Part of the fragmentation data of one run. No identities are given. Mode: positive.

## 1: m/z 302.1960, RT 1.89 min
302.198 31
246.148 15
245.151 38
228.127 14
217.129 20
216.124 59
203.108 16
202.111 100
193.134 23
159.065 41
156.105 28
145.050 20
143.096 21
126.052 18

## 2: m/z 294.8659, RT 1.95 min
284.185 15
250.155 12
228.124 8
227.140 12
217.126 10
216.123 57
203.111 12
202.109 100
193.142 32
159.065 16
145.049 49
143.094 31
128.105 8
123.117 28

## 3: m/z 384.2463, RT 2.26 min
381.215 9
327.908 4
324.213 4
319.069 4
300.978 4
282.182 4
208.993 3
206.137 4
205.132 100
202.110 6
183.154 3
178.122 11
176.897 4
123.117 5

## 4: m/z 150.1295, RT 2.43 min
150.127 100
136.107 16
135.103 38
134.096 9
120.077 15
99.902 6

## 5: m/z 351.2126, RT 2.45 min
351.213 100
349.196 17
334.213 6
333.206 9
314.236 4
295.101 5
284.191 6
274.071 4
223.084 4
211.103 4
202.107 4
145.054 5
123.043 4

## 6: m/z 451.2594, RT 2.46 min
451.260 100
449.242 71
448.283 15
392.209 10
379.173 8
377.190 8
359.247 8
349.192 14
341.234 15
335.180 18
333.169 9
303.349 8
265.169 8
262.121 8

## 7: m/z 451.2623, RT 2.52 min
451.262 100
449.244 47
448.288 24
447.282 9
434.256 16
433.254 11
431.239 9
421.227 15
394.219 9
393.223 15
377.193 9
335.182 13
317.976 8
145.106 11

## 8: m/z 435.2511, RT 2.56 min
433.237 100
419.264 17
418.259 14
417.262 52
393.189 19
346.160 13
335.180 21
333.201 13
329.202 22
295.123 15
291.111 16
249.111 20
227.124 16
159.066 24

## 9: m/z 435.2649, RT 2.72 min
435.270 100
433.253 49
432.256 18
417.239 5
341.191 5
327.230 6
318.102 7
305.126 6
295.130 7
284.687 9
284.130 6
274.103 7
184.130 8
143.095 8

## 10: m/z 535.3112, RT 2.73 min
535.317 100
533.308 56
532.320 12
529.148 9
517.318 16
515.296 10
475.274 12
419.249 12
364.815 10
335.186 20
333.203 13
324.225 9
248.106 10
157.103 11

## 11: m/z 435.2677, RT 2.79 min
435.272 100
433.249 23
432.245 4
417.264 5
363.122 8
335.185 7
333.168 5
309.106 4
298.211 4
282.107 5
272.091 5
253.037 5
202.113 4
131.002 4

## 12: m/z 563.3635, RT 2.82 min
561.343 100
560.319 21
543.315 15
505.302 11
503.285 14
445.263 12
436.381 10
379.219 12
363.261 15
362.268 15
355.103 10
349.968 9
345.182 9
329.121 10

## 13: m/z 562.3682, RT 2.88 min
560.329 41
559.324 50
546.326 24
543.321 27
377.220 20
373.214 22
370.235 19
362.264 100
359.190 19
355.214 20
259.175 19
227.142 18
203.114 20
189.115 20

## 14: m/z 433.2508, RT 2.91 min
433.257 100
431.264 8
430.282 27
429.281 9
389.182 11
333.169 11
315.193 7
312.894 8
291.144 7
273.122 7
202.106 8
187.087 8
177.993 7
112.043 8

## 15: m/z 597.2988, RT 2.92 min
595.338 100
593.359 26
552.105 20
513.184 20
445.836 21
437.211 31
409.218 80
407.211 38
378.665 22
367.161 30
353.169 19
338.356 24
295.091 24
267.097 22

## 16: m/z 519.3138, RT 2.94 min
517.307 100
495.023 13
417.245 12
401.224 16
392.976 12
379.178 17
313.173 14
307.174 18
297.107 15
295.200 12
234.167 14
219.169 17
202.106 13
193.151 15

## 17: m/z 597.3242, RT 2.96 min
597.325 100
595.344 17
509.250 4
479.071 3
438.213 5
437.211 7
411.241 3
410.219 6
409.217 27
398.187 3
387.239 4
351.211 3
229.093 3
193.134 3

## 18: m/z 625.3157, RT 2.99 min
625.318 100
623.367 3
616.536 4
616.156 3
558.068 3
512.131 3
455.213 5
453.851 3
439.193 5
438.217 12
437.213 42
415.231 5
227.126 5
211.096 10

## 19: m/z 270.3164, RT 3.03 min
270.317 100
212.102 5
198.088 3
186.234 3
185.084 21
184.077 23
173.085 5
172.079 11
169.051 3
168.081 3
159.072 21
158.192 12
148.072 3
135.083 3

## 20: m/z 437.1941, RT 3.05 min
437.193 100
435.272 11
379.173 2
345.242 3
303.116 4
302.197 4
270.107 2
258.101 2
251.116 3
245.153 4
202.105 12
193.147 3
184.142 2
143.097 4

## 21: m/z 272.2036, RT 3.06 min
272.203 100
270.317 15
270.187 17
186.090 1
185.085 2
184.077 2
173.087 1
172.076 2
160.072 1
159.069 6
158.191 2

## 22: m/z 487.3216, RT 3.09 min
487.321 100
485.300 9
475.084 4
447.827 6
445.274 5
387.230 4
334.097 4
309.026 4
293.126 4
285.190 4
265.137 3
231.087 3
216.121 4
202.110 4

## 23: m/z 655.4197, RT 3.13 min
339.111 16
338.109 81
337.106 100

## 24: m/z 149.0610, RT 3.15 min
149.061 42
136.107 11
135.106 100
134.097 26
120.081 6

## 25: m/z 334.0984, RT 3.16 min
334.098 9
327.051 5
296.338 9
285.068 8
268.063 4
267.056 8
249.046 9
215.024 46
197.012 17
180.005 7
179.004 21
160.990 17
150.067 11
149.060 100

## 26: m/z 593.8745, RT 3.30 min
592.336 100
591.860 42
591.334 54
571.313 36
567.006 49
566.663 44
566.329 43
566.017 41
564.337 32
556.980 43
556.651 71
375.213 31
347.127 33
337.110 52

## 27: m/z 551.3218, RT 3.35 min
551.326 100
549.655 11
549.334 27
548.368 6
512.602 7
431.173 4
415.675 4
376.325 4
368.353 5
366.139 6
351.175 5
345.227 5
333.099 5
149.060 24

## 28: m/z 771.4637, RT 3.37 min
771.466 100
769.454 5
768.984 3
768.455 5
767.442 2
748.421 3
714.400 3
713.885 3
595.366 3
431.288 2
423.286 3
365.141 4
124.084 2
118.019 3

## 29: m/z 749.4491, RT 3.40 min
749.449 100
747.443 15
746.447 10
708.288 4
707.286 9
663.588 4
425.190 4
422.242 7
421.243 5
409.246 4
385.203 4
366.137 10
365.139 19
163.079 5

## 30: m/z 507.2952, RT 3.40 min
505.314 86
504.307 100
485.287 24
449.300 37
362.117 41
353.113 26
299.168 29
295.179 31
287.130 25
282.697 27
274.104 27
261.091 33
246.149 32
184.113 29

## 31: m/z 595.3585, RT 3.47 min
595.356 100
593.368 18
592.410 29
591.407 11
577.389 11
574.003 14
563.851 12
563.362 16
493.776 11
340.318 10
325.202 10
233.115 8
215.142 10
181.085 9

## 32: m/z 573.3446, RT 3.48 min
573.347 100
571.360 23
570.341 20
549.828 14
529.999 10
529.342 11
527.338 12
508.361 9
399.218 9
370.192 11
365.127 11
315.108 9
209.188 9
188.100 11

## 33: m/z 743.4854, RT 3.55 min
740.994 52
739.968 82
698.030 55
635.338 51
534.336 42
483.366 100
429.247 52
406.767 51
401.224 48
362.225 84
347.204 62
184.180 45
183.054 42
123.115 74

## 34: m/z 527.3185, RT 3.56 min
527.314 100
505.300 11
382.263 6
381.257 34
358.190 7
357.188 31
341.223 6
249.098 8
246.144 6
245.138 8
228.129 6
212.129 6
211.141 8
166.130 6

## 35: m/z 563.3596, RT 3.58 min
563.360 100
561.353 6
560.850 2
560.346 3
519.329 2
505.282 1
502.304 1
458.794 1
421.261 1
419.234 1
395.183 1
390.182 1
384.805 1
381.897 1

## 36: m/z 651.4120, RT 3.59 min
651.412 100
649.432 32
613.366 6
609.386 6
607.372 8
582.206 5
493.336 8
465.336 5
415.297 6
365.146 6
358.211 5
306.142 6
291.205 6
227.134 6

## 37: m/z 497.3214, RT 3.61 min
497.319 100
495.326 2
494.826 1
494.312 4
479.374 1
477.801 1
439.262 1
419.198 1
417.159 1
375.211 1
256.098 1
195.096 1

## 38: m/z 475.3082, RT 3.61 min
475.306 100
473.321 3
472.798 1
472.292 4
471.828 1
435.174 1
417.148 1
401.104 1
381.697 1
329.190 1
303.223 1
293.173 1
181.088 1
170.055 1

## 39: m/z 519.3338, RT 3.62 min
519.331 100
517.367 7
516.835 1
516.328 3
515.354 1
510.587 1
475.296 1
436.169 1
395.050 1
337.102 1
309.206 1
270.107 1
249.148 1
177.115 1

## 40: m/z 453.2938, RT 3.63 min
453.294 100
451.276 1
450.790 1
450.700 1
450.284 3
428.277 1
423.206 1
413.194 1
409.755 1
397.253 1
293.177 1
271.187 1
257.160 1
230.997 1

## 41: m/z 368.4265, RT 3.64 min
368.422 100
366.132 5
365.138 10
313.194 8
312.174 9
283.264 10
256.297 18
254.283 5
239.128 8
237.200 8
223.254 8

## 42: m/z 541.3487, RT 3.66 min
541.344 100
539.828 3
539.324 3
538.839 5
538.345 6
537.302 3
504.312 4
483.334 3
405.209 3
397.715 3
349.658 3
333.209 3
293.184 3
125.097 5

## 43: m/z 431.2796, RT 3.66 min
431.281 100
429.759 3
429.317 28
428.772 2
428.406 2
428.269 8
428.158 2
367.187 2
333.174 3
311.280 3
277.207 2
228.110 4
222.075 3
143.042 3

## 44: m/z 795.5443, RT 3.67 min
795.542 100
793.505 1
353.219 1

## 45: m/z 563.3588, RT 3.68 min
563.358 47
561.389 71
515.598 2
504.283 3
502.336 3
501.335 9
482.319 3
479.345 4
406.265 3
345.214 2
307.206 3
295.186 10
294.177 19
293.173 100

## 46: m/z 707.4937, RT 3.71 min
707.492 100
705.433 1
355.278 1

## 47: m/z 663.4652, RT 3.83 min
663.464 100
661.429 4
605.332 1
605.020 1
602.364 1
545.371 1
493.221 1
489.254 1
430.220 1
389.250 2
388.241 3
371.235 1
311.265 1
163.104 1

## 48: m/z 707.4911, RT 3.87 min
707.485 100
705.434 13
669.369 4
593.333 3
521.362 4
518.300 3
505.345 3
389.240 7
388.242 28
385.168 3
377.218 5
341.277 6
276.121 4
276.046 3

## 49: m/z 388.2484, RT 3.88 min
388.246 100
386.300 2
385.295 5
329.227 2
328.227 7
277.127 4
276.121 35
216.100 4
212.129 10
194.121 6
176.105 6
167.109 4
149.092 3
148.114 3

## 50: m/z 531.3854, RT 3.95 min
531.382 100
529.342 6
528.353 2
515.362 2
511.358 2
451.323 2
431.270 3
362.147 1
331.177 2
320.228 2
319.229 2
280.166 2
233.108 2

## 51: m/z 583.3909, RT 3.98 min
583.391 100
581.328 3
580.913 1
580.363 1
521.313 1
394.369 1
382.246 1
379.211 1
369.354 7
368.350 23
312.303 1
311.292 4
211.096 1
123.116 1

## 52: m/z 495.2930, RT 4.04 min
495.293 100
493.280 49
436.259 7
435.274 20
433.254 11
396.386 8
383.173 4
381.156 9
339.333 8
323.148 5
185.084 12
183.065 8
150.126 9
139.073 5

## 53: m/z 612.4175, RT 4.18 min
612.416 100
609.405 1

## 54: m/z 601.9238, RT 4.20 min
572.412 25
571.410 39
563.372 24
545.244 71
527.238 47
505.329 46
499.238 55
471.168 40
447.302 67
443.181 26
421.259 30
389.248 59
315.099 100
259.034 39

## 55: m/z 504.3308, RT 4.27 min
504.329 100
502.353 16
501.375 77
447.273 3
445.314 3
444.310 8
392.205 13
390.187 6
388.246 4
332.183 6
249.109 4
208.136 6
197.080 3
151.074 4

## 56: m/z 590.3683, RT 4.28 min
590.368 100
588.358 13
531.343 10
530.346 29
528.333 8
478.239 6
474.284 8
419.208 6
418.216 9
358.199 6
280.156 8
262.144 10
256.129 6
234.154 5

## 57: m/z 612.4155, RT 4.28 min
612.416 100
610.372 6
609.376 4
569.374 5
445.537 4
442.324 4
426.728 5
339.154 4
317.169 4
315.157 3
297.212 3
224.084 5
212.120 17
171.062 4

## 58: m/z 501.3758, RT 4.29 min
501.374 100
499.369 22
445.301 10
444.307 56
442.298 19
392.206 30
390.191 46
332.183 11
330.181 9
254.134 15
249.115 8
236.143 8
234.118 10
190.132 12

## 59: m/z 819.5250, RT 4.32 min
819.524 7
817.527 5
507.300 7
506.358 4
505.335 12
504.324 16
423.270 17
422.257 24
421.256 100
418.297 10
362.234 5
361.241 9
227.123 4
171.065 9

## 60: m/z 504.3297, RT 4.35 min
504.329 100
502.310 12
501.365 3
446.314 4
445.312 7
444.306 33
442.287 5
392.203 13
332.185 10
330.166 5
254.141 4
236.133 5
190.127 4
163.113 4

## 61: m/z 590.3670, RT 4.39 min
590.364 100
588.374 11
531.341 16
530.338 67
529.315 11
471.321 14
470.320 22
418.213 19
416.208 10
302.131 12
280.161 29
244.139 10
234.148 11
216.139 21

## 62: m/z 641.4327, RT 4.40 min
641.432 100
639.852 1
639.418 1
638.420 1
467.293 1
453.333 2
433.301 1
401.218 1
335.219 3
326.283 2
325.272 2

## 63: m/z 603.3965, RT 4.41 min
603.397 100
545.382 9
544.380 25
543.375 75
521.400 35
491.276 16
431.249 19
418.293 12
409.262 17
406.754 9
335.231 13
333.152 20
325.209 19
223.150 15

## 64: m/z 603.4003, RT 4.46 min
601.401 22
544.383 75
543.369 100
542.343 59
521.394 28
465.330 28
431.238 21
430.227 31
409.269 21
370.191 26
335.278 20
305.182 29
292.151 57
274.137 25

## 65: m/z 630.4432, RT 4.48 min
628.910 87
628.411 100
627.958 3
627.398 5
619.404 3
584.870 3
564.335 3
441.363 3
419.739 3
413.273 3
389.262 2
383.244 4
340.317 3
308.198 3

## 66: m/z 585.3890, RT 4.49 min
585.383 68
583.387 10
528.322 18
469.312 10
468.295 10
422.261 21
421.258 100
413.240 16
404.213 11
389.182 12
335.202 18
324.306 8
293.179 9
240.165 9

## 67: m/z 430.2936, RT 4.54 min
430.295 100
428.333 2
427.341 3
407.386 1
374.237 2
363.368 1
320.180 1
319.181 2
318.168 16
262.106 1

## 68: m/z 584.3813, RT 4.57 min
584.382 77
581.405 5
525.377 5
519.265 17
517.337 10
516.335 19
422.263 14
421.256 100
388.236 5
335.209 9
329.169 7
317.191 8
289.191 5
281.146 4

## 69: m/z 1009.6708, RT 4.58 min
604.412 13
603.399 21
602.369 20
520.265 21
519.263 100
518.338 10
517.321 20
516.329 69
515.367 11
511.286 11
497.283 20
430.216 10
404.194 11
329.174 17

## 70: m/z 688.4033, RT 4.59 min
688.404 100
685.454 14
630.407 17
629.400 33
628.385 32
569.369 15
495.304 13
379.227 23
336.187 12
321.176 10
318.173 29
300.165 12
282.154 16
272.168 11

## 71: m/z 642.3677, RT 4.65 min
642.369 23
640.422 3
584.395 6
497.277 22
472.270 4
441.217 4
390.215 8
389.220 30
388.214 100
360.139 4
278.152 3
277.143 17
155.035 8
150.127 4

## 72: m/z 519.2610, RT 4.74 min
519.263 100
517.350 3
516.338 2
457.302 1
419.241 1
404.206 1
364.178 2
363.178 4
313.279 1
308.119 2
307.119 4
261.122 1
251.042 2
248.134 1

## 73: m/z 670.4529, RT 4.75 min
670.457 100
668.451 16
667.448 21
666.444 6
665.443 6
639.384 5
617.362 6
615.342 6
607.435 6
545.337 7
519.259 12
430.297 5
385.194 6
362.218 6

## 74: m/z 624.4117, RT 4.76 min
621.379 28
561.348 24
519.264 17
511.256 22
422.254 21
421.261 93
404.279 17
361.235 35
283.240 19
280.174 20
239.094 21
237.072 21
184.080 23
150.127 100

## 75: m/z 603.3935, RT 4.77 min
601.400 11
545.390 14
544.383 49
543.380 100
537.349 9
533.429 9
522.406 11
521.394 40
417.263 10
409.285 10
382.285 11
335.268 18
307.204 12
269.147 20

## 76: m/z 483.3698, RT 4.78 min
481.249 100
426.192 3
425.184 6
420.361 3
189.113 5
171.113 5
129.098 4
125.096 4

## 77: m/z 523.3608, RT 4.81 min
523.362 100
521.348 9
520.267 21
519.254 7
484.337 2
483.244 2
482.256 11
481.249 44
439.330 3
426.189 3
179.075 3

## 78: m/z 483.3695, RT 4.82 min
483.376 35
481.248 100
480.385 4
425.194 10
214.149 6
197.150 6
125.095 9

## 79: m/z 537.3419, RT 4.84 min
537.341 100
535.324 43
498.289 8
497.279 39
478.326 5
477.314 25
475.301 5
441.215 6
425.220 8
421.251 6
363.173 7
285.136 6
213.084 8
165.055 5

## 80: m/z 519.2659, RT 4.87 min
519.261 100
517.353 8
516.328 12
481.250 5
478.337 3
461.325 4
449.327 3
363.170 4
349.189 4
251.043 3
167.068 5

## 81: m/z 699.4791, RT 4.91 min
699.475 100
697.451 2
697.084 1
695.458 1
681.423 1
665.493 1
401.226 1
397.271 1
387.216 1
386.246 1
385.234 2
337.116 1
335.227 1
317.150 1

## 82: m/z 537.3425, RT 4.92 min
535.330 100
498.288 27
497.277 63
496.279 24
495.261 64
477.329 13
476.301 22
475.303 20
425.210 11
423.202 33
364.173 12
363.168 19
250.145 12
211.063 14

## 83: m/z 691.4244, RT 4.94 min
691.419 100
689.458 6
679.456 2
678.479 2
629.423 3
628.368 3
579.328 2
563.367 3
505.349 4
447.287 5
373.067 2
354.695 2
277.140 2
165.129 2

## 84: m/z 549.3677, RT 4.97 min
547.361 91
491.329 57
490.328 35
489.320 45
440.228 37
439.231 91
438.215 38
437.219 100
433.248 30
290.117 42
272.111 38
251.092 30
225.085 31
185.079 51

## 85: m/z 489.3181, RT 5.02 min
489.318 100
487.354 6
486.381 7
485.395 3
469.415 2
460.372 5
447.332 2
392.239 3
378.196 7
377.195 21
337.215 2
277.087 2
265.069 8

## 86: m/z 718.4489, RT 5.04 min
718.454 100
716.439 24
715.470 13
659.428 22
658.430 39
602.365 10
599.403 10
598.409 26
546.293 11
487.288 9
486.279 28
349.171 10
334.170 15
260.170 10

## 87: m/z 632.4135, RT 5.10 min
632.413 100
630.404 17
629.428 8
575.364 8
573.389 15
572.390 45
520.287 8
516.329 8
460.263 20
447.322 11
308.150 11
293.172 27
290.138 8
266.141 9

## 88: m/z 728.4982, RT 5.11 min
728.497 100
726.492 1
725.476 1
701.265 1
688.662 1
685.435 1
671.467 3
651.478 1
650.475 1
649.471 1
547.425 1
463.303 1
331.217 1

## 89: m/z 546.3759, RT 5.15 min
546.372 100
544.367 30
543.418 15
490.313 5
489.313 17
437.216 10
435.252 4
434.249 19
432.230 11
377.194 6
376.182 3
346.340 3
321.140 3
225.074 4

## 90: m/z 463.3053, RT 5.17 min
463.305 100
461.312 11
460.340 2
425.289 2
424.323 5
423.325 11
353.194 4
352.190 2
351.184 12
347.124 2
238.941 2
167.084 2

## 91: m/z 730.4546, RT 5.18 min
730.451 100
728.499 70
672.445 27
671.437 25
670.430 40
610.403 24
558.302 16
498.285 12
347.167 13
346.168 23
318.171 16
306.172 15
300.161 30
260.165 14

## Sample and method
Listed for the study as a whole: unidentified soil organisms, unidentified plant colonizing microorganisms
MS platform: micrOTOF-Q II
Preparation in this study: Swabs soaked in ethyl acetate used to sample plant surfaces and soil; extracts analysed by LC-MS on a micrOTOF-Q II.
Material: leaf swab
Extract: ethyl acetate
Dataset: Tomato Plant 3D Swabs with controls
